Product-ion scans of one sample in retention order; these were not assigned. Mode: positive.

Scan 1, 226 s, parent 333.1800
strong (>30%): 333.176
medium (5-30%): 129.068 147.116 161.098 169.096 171.092 180.097 185.130 223.162 231.137 236.120 242.101 250.079 295.164 313.254 315.176 331.184 331.264

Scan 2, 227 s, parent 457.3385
strong (>30%): 86.098 116.071 185.164 213.162 245.185 326.244 457.335
medium (5-30%): 102.057 117.077 120.083 180.099 199.184 217.147 227.171 231.172 332.147 341.167 421.268

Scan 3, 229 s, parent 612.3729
strong (>30%): 157.132 229.157 355.232 612.379
medium (5-30%): 110.076 120.082 171.117 185.163 186.130 187.146 199.114 215.140 244.128 327.238 348.143 487.240 609.328 610.320

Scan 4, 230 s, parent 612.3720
strong (>30%): 86.097 242.153 454.303 609.344 612.372
medium (5-30%): 187.045 187.118 187.145 199.182 227.115 244.165 329.181 345.180 355.232 385.247 520.327 591.336 610.337

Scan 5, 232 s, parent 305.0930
strong (>30%): 305.089
medium (5-30%): 161.089 173.093 187.150 188.072 213.072 221.115 227.051 228.109 232.099 234.091 240.065 241.076 254.311 258.937 263.204 285.160 288.073

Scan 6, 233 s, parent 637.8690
strong (>30%): 637.864
medium (5-30%): 86.099 136.073 170.056 186.124 199.180 201.125 227.178 285.159 326.250 504.254 588.375 635.230 635.343 635.800 635.837 636.313 636.353

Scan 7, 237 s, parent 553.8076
strong (>30%): 86.099 120.082 136.077 158.092 173.095 232.116 314.177 322.185 359.169 531.502 542.231 544.802 545.308 553.805
medium (5-30%): 175.119 182.073 183.108 233.165

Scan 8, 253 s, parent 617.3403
strong (>30%): 501.368 519.379 520.387 617.341
medium (5-30%): 86.098 130.064 147.118 169.098 190.084 202.084 229.154 315.177 337.252 483.354 492.252 520.281 537.395 615.323

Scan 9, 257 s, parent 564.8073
strong (>30%): 120.082 261.162 564.810
medium (5-30%): 173.104 177.101 201.127 206.097 229.149 233.164 234.168 258.107 336.235 491.282 507.555 561.266 562.330 563.256 563.296

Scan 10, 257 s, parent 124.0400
strong (>30%): 124.040
medium (5-30%): 92.520 98.557 113.967
weak (<5%): 103.510

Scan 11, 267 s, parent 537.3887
strong (>30%): 537.388
medium (5-30%): 209.134 337.248 483.354 501.369 535.318
weak (<5%): 86.098 147.112 213.135 213.159 271.205 304.148 395.481 411.213 502.317 502.370 511.261 519.393

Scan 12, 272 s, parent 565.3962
strong (>30%): 565.395
medium (5-30%): 189.123 217.139 337.244 407.188 425.200 445.218 463.242 525.176 543.198 544.191 563.376
weak (<5%): 170.079 351.224 373.110 405.266 412.193 547.393

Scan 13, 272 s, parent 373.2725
strong (>30%): 355.262 356.267 373.272
medium (5-30%): 95.088 145.101 147.120 159.118 199.145 213.160 231.176 313.208 353.242 371.254
weak (<5%): 146.106 211.145 227.179 317.174 355.152

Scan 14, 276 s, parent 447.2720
strong (>30%): 445.254 447.270
medium (5-30%): 86.102 105.072 118.088 152.069 153.094 169.093 175.152 201.166 204.086 329.183 359.262 400.215 405.200 406.769 431.296 445.210

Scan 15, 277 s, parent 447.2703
strong (>30%): 127.114 233.137 235.108 255.290 273.220 285.991 295.150 303.175 326.143 351.207 373.290 377.241 389.292 390.302 413.296 430.292 445.210 445.265

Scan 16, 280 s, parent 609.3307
strong (>30%): 180.101 303.169 609.337
medium (5-30%): 120.083 181.105 182.081 204.088 220.031 317.153 447.248 448.237 465.261 527.195 534.204 545.208 563.218 606.766 607.321

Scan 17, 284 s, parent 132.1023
strong (>30%): 86.098 132.103
weak (<5%): 112.989

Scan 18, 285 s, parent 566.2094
strong (>30%): 427.214 445.228 525.186 543.192
medium (5-30%): 120.083 337.254 355.259 409.203 428.221 446.228 449.229 463.241 464.238 526.185 544.194 551.240 563.238 563.317

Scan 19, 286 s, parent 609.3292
strong (>30%): 180.102 303.171 484.240 609.326
medium (5-30%): 124.076 138.094 162.088 164.073 181.103 182.082 203.151 238.120 254.130 287.138 304.171 305.183 318.164 347.158

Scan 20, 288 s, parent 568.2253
strong (>30%): 411.221 429.229 447.242 527.199 545.207
medium (5-30%): 355.262 393.207 412.224 430.239 465.254 491.176 509.186 528.200 543.195 546.214 547.209
weak (<5%): 394.209 445.228

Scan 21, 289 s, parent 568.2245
strong (>30%): 411.219 527.200 545.209
medium (5-30%): 355.259 373.275 393.209 412.224 429.232 430.234 447.240 448.242 465.253 509.192 528.199 546.208 547.206
weak (<5%): 357.179 394.212

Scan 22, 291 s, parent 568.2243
strong (>30%): 411.220 429.231 527.198 545.208
medium (5-30%): 393.213 412.227 430.237 447.243 465.253 509.188 528.199 546.212 547.209
weak (<5%): 448.241 491.168 510.187 529.194 545.140

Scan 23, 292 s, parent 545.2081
strong (>30%): 429.232 527.197 545.210
medium (5-30%): 337.949 355.265 373.277 393.211 409.172 411.219 427.210 430.229 447.244 478.212 507.505 507.985 510.500 529.214 543.177

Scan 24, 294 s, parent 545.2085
strong (>30%): 373.274 411.220 429.232 429.300 527.202 545.206
medium (5-30%): 181.122 299.204 355.265 393.215 426.776 428.196 430.239 430.303 447.244 507.490 509.180 528.207

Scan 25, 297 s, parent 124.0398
strong (>30%): 124.039
medium (5-30%): 123.054 124.087
weak (<5%): 123.037

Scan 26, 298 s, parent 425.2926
strong (>30%): 353.243 354.249 371.256 373.274
medium (5-30%): 86.098 131.089 139.093 155.081 207.146 309.213 351.235 355.262 369.237 372.261 387.268 389.272 405.265 425.294

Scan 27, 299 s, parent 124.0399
strong (>30%): 124.040
medium (5-30%): 106.049 113.963
weak (<5%): 100.955

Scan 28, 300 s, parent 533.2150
strong (>30%): 142.940 533.218
medium (5-30%): 264.039 273.120 355.252 369.144 397.324 399.325 413.264 414.276 417.229 419.242 422.177 429.229 467.917 511.275 515.182 531.276

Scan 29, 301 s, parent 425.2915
strong (>30%): 353.244 371.258 373.274 389.268
medium (5-30%): 121.102 157.105 159.120 183.114 185.135 211.146 297.186 325.086 351.231 354.252 371.347 372.263 423.223 423.274

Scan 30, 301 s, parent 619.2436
strong (>30%): 132.105 411.215 429.232 447.242 527.196 528.211 545.212 619.251
medium (5-30%): 158.092 355.264 358.225 374.273 412.228 413.241 448.249 465.244 491.184 509.186

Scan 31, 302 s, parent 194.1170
strong (>30%): 194.116
medium (5-30%): 109.063 133.105 135.042 152.068 169.973 173.062 192.126

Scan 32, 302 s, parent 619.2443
strong (>30%): 86.097 527.198 545.206 619.247
medium (5-30%): 102.056 211.144 272.162 277.145 300.157 411.224 413.269 465.245 509.197 528.206 529.193 533.193 546.206 617.228

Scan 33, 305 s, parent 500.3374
strong (>30%): 500.338
medium (5-30%): 135.114 174.134 274.180 275.050 293.149 355.257 356.687 426.259 459.808 482.324 485.322 498.261
weak (<5%): 137.060 142.030 160.118 185.135 197.135

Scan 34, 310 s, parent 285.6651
strong (>30%): 206.114 215.120 224.126 233.130 242.135 245.144 251.138 260.145 263.146 272.156 274.162 283.156
medium (5-30%): 133.104 182.100 191.102 205.098 213.163 219.128

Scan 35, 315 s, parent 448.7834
strong (>30%): 335.239 353.248 355.263 373.273 409.251 410.254 427.261 429.234 437.274 445.225 447.242
medium (5-30%): 159.118 389.269 409.749 418.262 419.262 427.214 436.272

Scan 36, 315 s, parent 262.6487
strong (>30%): 232.122 241.128 250.133
medium (5-30%): 97.104 121.103 160.066 169.072 169.096 173.092 176.080 208.250 214.116 215.121 224.123 241.830 242.131 249.137 259.140

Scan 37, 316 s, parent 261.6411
strong (>30%): 232.117 241.127 250.134
medium (5-30%): 151.069 165.094 186.096 193.096 201.120 203.138 204.079 214.112 223.119 223.829 224.122 238.948 240.115 241.286 259.139

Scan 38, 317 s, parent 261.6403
strong (>30%): 223.115 241.127
medium (5-30%): 132.078 158.080 165.113 171.114 176.076 178.080 179.073 182.095 187.088 201.040 203.066 214.111 224.122 232.122 250.132 259.140

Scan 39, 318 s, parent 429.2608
strong (>30%): 429.261
medium (5-30%): 356.265 373.274
weak (<5%): 86.098 253.188 335.239 353.245 355.257 371.262 372.254 374.280 389.269 391.291 400.247 409.754 413.304 426.750 427.240

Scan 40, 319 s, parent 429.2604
strong (>30%): 429.261
medium (5-30%): 355.266 373.275 427.254
weak (<5%): 86.098 143.085 147.115 255.182 353.250 354.252 371.264 372.256 374.279 389.269 391.282 398.237 413.302 418.273

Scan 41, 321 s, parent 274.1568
strong (>30%): 215.119 224.127 233.131 256.161 263.151 265.160 272.154
medium (5-30%): 95.075 178.078 197.095 199.111 205.098 213.178 220.133 243.733 250.126 251.138 257.170

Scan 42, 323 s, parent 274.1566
strong (>30%): 121.103 138.102 215.120 233.122 235.110 237.135 250.134 254.145 255.166 263.153 271.936 272.160
medium (5-30%): 147.118 151.149 152.116 216.130 219.829 261.142

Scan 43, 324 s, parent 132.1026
strong (>30%): 86.098 132.103
medium (5-30%): 87.097 113.963

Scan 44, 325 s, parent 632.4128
strong (>30%): 447.240 632.415
medium (5-30%): 159.116 355.258 356.270 373.273 411.221 429.235 448.247 465.253 466.249 605.394 623.908
weak (<5%): 391.293 410.261 430.233 446.785 605.914

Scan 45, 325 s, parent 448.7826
strong (>30%): 410.258 429.232 437.277 446.278 446.782 447.238
medium (5-30%): 145.103 159.117 199.150 251.167 355.267 373.276 409.741 411.213 419.265 428.265 436.269 437.776

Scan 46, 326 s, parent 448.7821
strong (>30%): 355.264 429.227 437.273 437.774 446.279 446.781 447.244
medium (5-30%): 105.071 119.090 159.115 251.094 337.257 373.276 410.264 411.227 419.261 428.265 430.233

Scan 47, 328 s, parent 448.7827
strong (>30%): 429.230 437.272 446.276 446.780 447.244
medium (5-30%): 145.101 159.116 355.256 358.216 373.267 401.255 410.256 411.220 411.297 419.268 428.777 429.276 436.778

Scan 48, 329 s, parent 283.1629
strong (>30%): 215.120 224.124 233.129 242.131
medium (5-30%): 100.994 107.085 169.096 205.095 206.115 211.121 235.061 244.136 251.088 251.143 254.143 260.147 272.148 274.156

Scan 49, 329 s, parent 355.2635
strong (>30%): 355.262
medium (5-30%): 105.069 121.108 133.102 137.061 145.102 147.120 157.106 159.120 175.147 194.121 241.188 247.164 336.182 337.252 353.208 353.246
weak (<5%): 336.255

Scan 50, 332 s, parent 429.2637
strong (>30%): 429.262
medium (5-30%): 86.098 159.118 355.261 356.264 374.266 420.269 427.262
weak (<5%): 136.015 202.104 237.982 255.105 256.085 281.197 331.201 345.116 353.244 377.254

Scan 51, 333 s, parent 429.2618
strong (>30%): 429.259
weak (<5%): 86.098 135.016 195.087 284.203 355.271 372.754 373.269 374.272 393.211 393.286 395.291 396.257 426.755 427.189 427.267 427.306 427.762

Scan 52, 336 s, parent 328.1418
strong (>30%): 298.130 328.144
medium (5-30%): 95.089 128.116 186.142 200.082 209.105 212.115 225.098 232.105 238.108 239.119 263.253 268.117 269.119 275.129 289.121 306.115

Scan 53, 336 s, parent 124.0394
strong (>30%): 124.040
weak (<5%): 80.049

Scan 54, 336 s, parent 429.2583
strong (>30%): 429.261
medium (5-30%): 209.122 289.120 299.210 309.186 353.259 373.280 385.069 389.263 408.200 411.292 427.249 427.758
weak (<5%): 86.097 293.201 321.684 355.257 406.206

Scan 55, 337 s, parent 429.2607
strong (>30%): 429.260
medium (5-30%): 83.951 86.101 114.068 120.082 135.017 155.111 168.098 191.088 229.149 247.140 280.177 382.262 389.270 409.251 411.297 427.244 427.296

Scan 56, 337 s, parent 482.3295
strong (>30%): 75.029 92.054 335.189 335.238 353.199 428.295 446.306 462.305 464.320 480.316 482.323
medium (5-30%): 187.112 229.160 317.178 337.258 434.327 445.312 447.313

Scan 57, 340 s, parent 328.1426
strong (>30%): 268.118 328.144
medium (5-30%): 93.070 120.107 208.098 215.108 220.831 223.104 236.122 238.105 245.117 257.121 259.114 275.132 296.128 298.132 310.127 311.214

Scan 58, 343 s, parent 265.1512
strong (>30%): 224.125 233.130 242.135
medium (5-30%): 145.102 183.085 206.115 215.119 225.131 231.099 243.137 251.134 254.146 260.144 263.150
weak (<5%): 169.068 179.085 197.110 205.102

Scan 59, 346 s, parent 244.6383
strong (>30%): 224.125 233.129 242.137
medium (5-30%): 81.073 107.089 170.078 177.088 179.086 184.090 196.095 197.102 225.132 243.135
weak (<5%): 130.977 170.102 187.092 203.061 234.130

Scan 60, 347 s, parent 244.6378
strong (>30%): 224.125 233.129 242.135
medium (5-30%): 81.074 107.086 183.080 196.093 215.119
weak (<5%): 170.104 184.094 191.097 225.127 226.243 236.119 241.081 241.874 242.726 242.857

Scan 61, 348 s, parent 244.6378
strong (>30%): 224.125 233.129 242.134
medium (5-30%): 170.078 199.099 215.121 242.102
weak (<5%): 81.071 93.069 169.073 177.088 196.093 206.113 216.122 234.133 235.119 236.995 243.135

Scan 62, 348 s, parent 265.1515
strong (>30%): 224.126 233.129 242.136
medium (5-30%): 107.085 109.103 175.025 206.114 215.108 215.126 225.130 234.130 243.142 251.130 254.141
weak (<5%): 119.088 220.119 226.919 233.990

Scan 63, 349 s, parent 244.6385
strong (>30%): 233.130 242.135
medium (5-30%): 170.079 224.123
weak (<5%): 81.073 131.087 157.099 197.103 203.100 206.113 235.110 243.138

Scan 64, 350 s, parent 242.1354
strong (>30%): 224.130 233.130 242.133
medium (5-30%): 145.098 156.072 158.107 178.099 197.138 199.134 206.116 209.079 209.119 209.157 224.094 224.835 225.155 232.120 233.247

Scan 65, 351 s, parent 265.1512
strong (>30%): 224.124 233.128 242.135
medium (5-30%): 109.103 144.058 155.055 169.064 197.103 206.113 217.063 225.062 234.130 236.987 239.794 244.144 245.138 251.138 254.145

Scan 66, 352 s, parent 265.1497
strong (>30%): 233.128 242.135
medium (5-30%): 93.075 224.125 234.136 236.139 254.144 263.156
weak (<5%): 133.033 185.083 188.212 205.095 222.071 227.131 243.142 251.134 255.155 255.980

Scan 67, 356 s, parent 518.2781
strong (>30%): 413.234 449.258 467.270 495.264
medium (5-30%): 180.102 245.230 324.687 395.229 414.241 431.245 432.249 450.264 452.268 468.271 477.249 496.269 497.260 504.324

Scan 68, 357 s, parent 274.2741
strong (>30%): 272.260 274.271
medium (5-30%): 139.050 147.120 152.948 206.104 207.057 242.874 253.127 253.179 255.244 256.244 256.260 264.124

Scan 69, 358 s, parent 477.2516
strong (>30%): 431.250 449.257
medium (5-30%): 413.237 414.242 432.251 450.261 467.270 468.265 477.248
weak (<5%): 82.943 219.120 272.105 325.153 395.227 396.234 411.241 451.270 475.327

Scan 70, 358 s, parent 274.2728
strong (>30%): 274.273
medium (5-30%): 119.089 133.100 151.077 159.015 171.138 188.151 201.078 215.119 225.119 243.135 249.158 253.145 256.267 265.140 272.162 272.256
weak (<5%): 254.252

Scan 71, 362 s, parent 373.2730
strong (>30%): 355.262 357.276 373.271
medium (5-30%): 131.087 133.101 135.115 151.115 161.133 173.136 174.138 177.125 201.163 215.180 241.193 337.251 339.268 356.266 358.283

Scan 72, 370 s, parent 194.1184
strong (>30%): 194.117
medium (5-30%): 114.090 135.042 152.116 164.979 172.096

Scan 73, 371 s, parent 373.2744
strong (>30%): 353.244 355.262 356.270 357.279 371.258 373.271
medium (5-30%): 131.086 184.125 185.155 195.112 237.161 251.176 307.246 320.202 320.242 327.194 335.232 337.251

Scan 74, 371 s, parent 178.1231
strong (>30%): 178.121
medium (5-30%): 91.056 100.992 119.049 131.974 138.158 149.013 150.013 166.079 167.023
weak (<5%): 159.081

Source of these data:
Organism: Mus musculus
Instrument: maXis
Preparation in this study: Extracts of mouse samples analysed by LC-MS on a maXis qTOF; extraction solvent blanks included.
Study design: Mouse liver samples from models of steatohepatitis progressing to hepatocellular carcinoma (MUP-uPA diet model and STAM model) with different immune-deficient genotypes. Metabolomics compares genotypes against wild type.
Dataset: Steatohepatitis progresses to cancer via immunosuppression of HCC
